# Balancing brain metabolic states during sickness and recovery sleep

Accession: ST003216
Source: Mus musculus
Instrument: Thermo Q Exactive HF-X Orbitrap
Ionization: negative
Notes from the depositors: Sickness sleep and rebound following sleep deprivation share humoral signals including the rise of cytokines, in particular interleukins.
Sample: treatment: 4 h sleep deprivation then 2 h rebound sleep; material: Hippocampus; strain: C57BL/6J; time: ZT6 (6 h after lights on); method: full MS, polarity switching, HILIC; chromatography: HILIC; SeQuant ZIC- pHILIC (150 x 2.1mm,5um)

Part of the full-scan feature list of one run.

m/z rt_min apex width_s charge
426.8491 15.87 3.0e6 16 -
373.8671 15.87 3.0e6 16 -
96.9882 15.87 2.1e6 5 -
340.8811 15.87 1.9e6 17 1
320.8853 15.87 1.3e6 17 -
664.7603 15.87 1.1e6 7 -
611.7777 15.87 8.4e5 8 -
287.8992 15.87 6.8e5 15 -
631.7742 15.87 6.6e5 7 -
600.7870 15.87 5.5e5 7 -
770.7249 15.87 5.0e5 8 -
234.9170 15.87 3.9e5 18 -
743.7243 15.87 3.5e5 6 -
706.7509 15.87 3.2e5 7 -
93.0345 15.89 4.5e6 18 -
393.8633 15.89 3.3e6 16 1
446.8455 15.89 2.4e6 16 1
479.8314 15.89 2.2e6 16 1
585.7959 15.89 1.6e6 15 -
521.8226 15.89 1.1e6 15 -
499.8278 15.89 1.0e6 13 -
532.8136 15.89 8.2e5 13 -
660.7693 15.89 5.1e5 4 -
753.4037 15.89 4.6e5 11 -
612.1174 15.89 3.9e5 8 -
684.7562 15.89 3.5e5 13 -
759.7343 15.89 3.2e5 5 -
552.8100 15.91 1.3e6 13 -
691.7606 15.91 1.1e6 13 -
658.7752 15.91 1.1e6 18 -
744.7433 15.91 9.5e5 12 -
717.7425 15.91 5.9e5 8 3
647.4394 15.91 4.8e5 10 -
100.9933 15.91 3.6e5 8 -
627.7875 15.93 5.8e5 13 -
80.0117 15.94 3.7e6 9 -
711.7568 15.94 1.0e6 12 -
797.7254 15.94 6.0e5 11 -
736.0828 15.94 5.2e5 11 -
678.7704 15.94 4.9e5 13 -
162.9760 15.94 4.2e5 8 -
612.7964 15.96 4.5e6 11 1
364.8770 15.96 2.1e6 20 -
665.7791 15.96 2.1e6 11 1
638.7784 15.96 1.5e6 12 -
738.7575 15.96 1.2e6 9 1
280.9207 15.96 1.0e6 21 -
791.7397 15.96 9.9e5 8 -
526.8282 15.96 9.1e5 12 -
401.3693 15.96 9.0e5 12 -
700.7611 15.96 7.9e5 11 -
764.7390 15.96 7.3e5 11 -
665.4396 15.96 6.4e5 13 -
162.9428 15.96 6.1e5 13 -
789.4049 15.96 5.8e5 8 -
754.0833 15.96 5.7e5 10 -
630.1178 15.96 5.6e5 12 -
784.7350 15.96 4.9e5 10 -
642.7788 15.96 4.7e5 16 1
817.7211 15.96 4.5e5 11 -
228.9251 15.96 4.4e5 11 -
696.7701 15.96 4.4e5 8 -
877.7077 15.96 4.3e5 9 -
897.7035 15.96 4.2e5 12 -
806.7257 15.96 4.2e5 8 -
771.4047 15.96 4.1e5 10 -
860.0475 15.96 4.1e5 6 -
903.6903 15.96 3.7e5 9 -
420.8639 15.96 3.4e5 9 -
633.2942 15.96 3.4e5 11 2
859.3675 15.96 3.3e5 8 -
648.1187 15.96 3.2e5 9 -
739.2593 15.96 3.1e5 12 2
895.3695 15.96 3.1e5 4 -
80.0117 15.98 4.1e6 15 -
236.9310 15.98 3.3e6 24 -
718.7615 15.98 2.5e6 11 1
579.8106 15.98 2.1e6 12 1
824.7263 15.98 2.1e6 10 1
298.9053 15.98 1.8e6 20 -
124.0014 15.98 1.1e6 18 -
930.6906 15.98 9.3e5 10 -
683.4397 15.98 8.3e5 9 -
356.9038 15.98 7.6e5 10 -
302.9027 15.98 6.0e5 20 -
654.7880 15.98 5.8e5 11 -
250.9395 15.98 5.6e5 10 -
844.7216 15.98 5.2e5 10 -
714.0921 15.98 5.1e5 11 -
613.2984 15.98 5.0e5 9 2
643.4483 15.98 5.0e5 10 -
732.0924 15.98 4.9e5 9 -
719.2631 15.98 4.9e5 7 2
850.7079 15.98 4.7e5 8 -
820.0569 15.98 4.3e5 7 -
767.4138 15.98 4.0e5 10 -
427.3508 15.98 3.6e5 12 2
204.9704 15.98 3.5e5 11 -
295.4051 15.98 3.4e5 11 -
855.3769 15.98 3.3e5 9 -
378.8858 15.98 3.2e5 9 -
394.3649 15.98 3.0e5 13 -
272.9215 16.00 3.5e6 11 -
312.9140 16.00 2.7e6 11 -
685.7753 16.00 1.8e6 11 1
204.9130 16.00 1.4e6 4 -
202.9524 16.00 1.4e6 11 -
771.7436 16.00 1.1e6 10 -
453.8498 16.00 1.0e6 12 -
314.8997 16.00 1.0e6 12 -
484.8500 16.00 8.6e5 12 -
368.3833 16.00 7.3e5 13 2
749.4133 16.00 6.5e5 9 -
666.2807 16.00 5.0e5 10 2
256.9267 16.00 4.1e5 10 -
506.8317 16.02 3.9e6 12 1
145.9834 16.02 2.3e6 13 -
559.8141 16.02 2.1e6 11 1
632.7929 16.02 1.8e6 12 1
546.8246 16.02 1.6e6 12 -
605.7923 16.02 1.0e6 15 -
190.9548 16.02 5.5e5 12 -
246.9422 16.02 5.4e5 11 -
580.3122 16.02 4.3e5 10 -
560.3158 16.02 3.3e5 11 2
87.0450 16.04 3.2e6 9 -
348.3872 16.04 6.8e5 13 -
162.9641 16.04 6.1e5 10 -
162.9634 16.04 5.7e5 13 -
342.8951 16.04 5.4e5 22 -
244.9055 16.06 3.8e6 4 -
693.7621 16.06 5.8e5 7 -
673.7657 16.06 5.5e5 7 -
228.9390 16.06 4.1e5 8 -
84.9906 16.06 4.0e5 15 -
726.7482 16.06 3.9e5 4 -
699.7477 16.06 3.0e5 7 -
93.0344 16.07 4.2e6 7 -
182.9311 16.07 2.1e6 4 -
587.7975 16.07 5.5e5 7 -
620.7834 16.07 5.5e5 7 -
640.7797 16.07 5.0e5 7 -
567.8011 16.07 4.3e5 6 -
840.7005 16.07 3.8e5 4 -
529.8098 16.07 3.6e5 4 -
646.7655 16.07 3.3e5 6 -
719.7438 16.07 3.0e5 4 -
101.0606 16.09 3.9e6 8 -
355.8725 16.09 2.2e6 6 -
408.8545 16.09 1.9e6 7 -
171.1389 16.09 1.6e6 38 -
375.8687 16.09 1.5e6 7 -
522.8059 16.09 8.6e5 7 -
401.8502 16.09 8.6e5 6 -
628.7706 16.09 7.9e5 6 -
434.8360 16.09 7.6e5 6 -
487.8185 16.09 6.2e5 7 -
381.8541 16.09 6.2e5 6 -
454.8324 16.09 5.7e5 6 -
562.7984 16.09 5.3e5 7 -
593.7833 16.09 4.9e5 7 -
734.7349 16.09 4.5e5 4 -
495.8053 16.09 4.5e5 4 -
701.7493 16.09 4.4e5 4 -
595.7848 16.09 3.8e5 4 -
560.7970 16.09 3.1e5 4 -
416.8416 16.11 4.6e6 6 -
350.8698 16.11 4.2e6 7 -
143.1076 16.11 3.3e6 10 -
456.8341 16.11 1.6e6 7 -
363.8595 16.11 8.8e5 4 -
442.8231 16.11 6.8e5 4 -
383.8558 16.11 5.9e5 4 -
284.8981 16.11 5.9e5 7 -
446.8229 16.11 5.8e5 6 -
409.8371 16.11 5.2e5 4 -
644.7449 16.11 5.0e5 4 -
552.7875 16.11 4.3e5 6 -
486.8155 16.11 4.2e5 6 -
500.8239 16.11 3.2e5 7 -
220.8870 16.13 4.4e6 3 -
138.0195 16.13 3.5e6 18 -
139.9754 16.13 3.4e6 4 -
260.8795 16.13 3.2e6 3 1
432.8154 16.13 2.3e6 6 -
95.9856 16.13 1.8e6 4 -
472.8080 16.13 8.9e5 4 -
156.9517 16.13 8.8e5 4 -
246.9038 16.13 7.1e5 8 -
424.8287 16.13 6.9e5 4 -
340.8585 16.13 6.4e5 7 -
288.8954 16.13 6.4e5 8 -
380.8510 16.13 6.4e5 6 -
538.7800 16.13 5.6e5 4 -
578.7726 16.13 3.3e5 4 -
314.8794 16.13 3.3e5 7 -
368.8419 16.13 3.1e5 6 -
434.8134 16.13 3.1e5 4 -
326.8513 16.15 4.1e6 6 -
101.0607 16.15 4.0e6 5 -
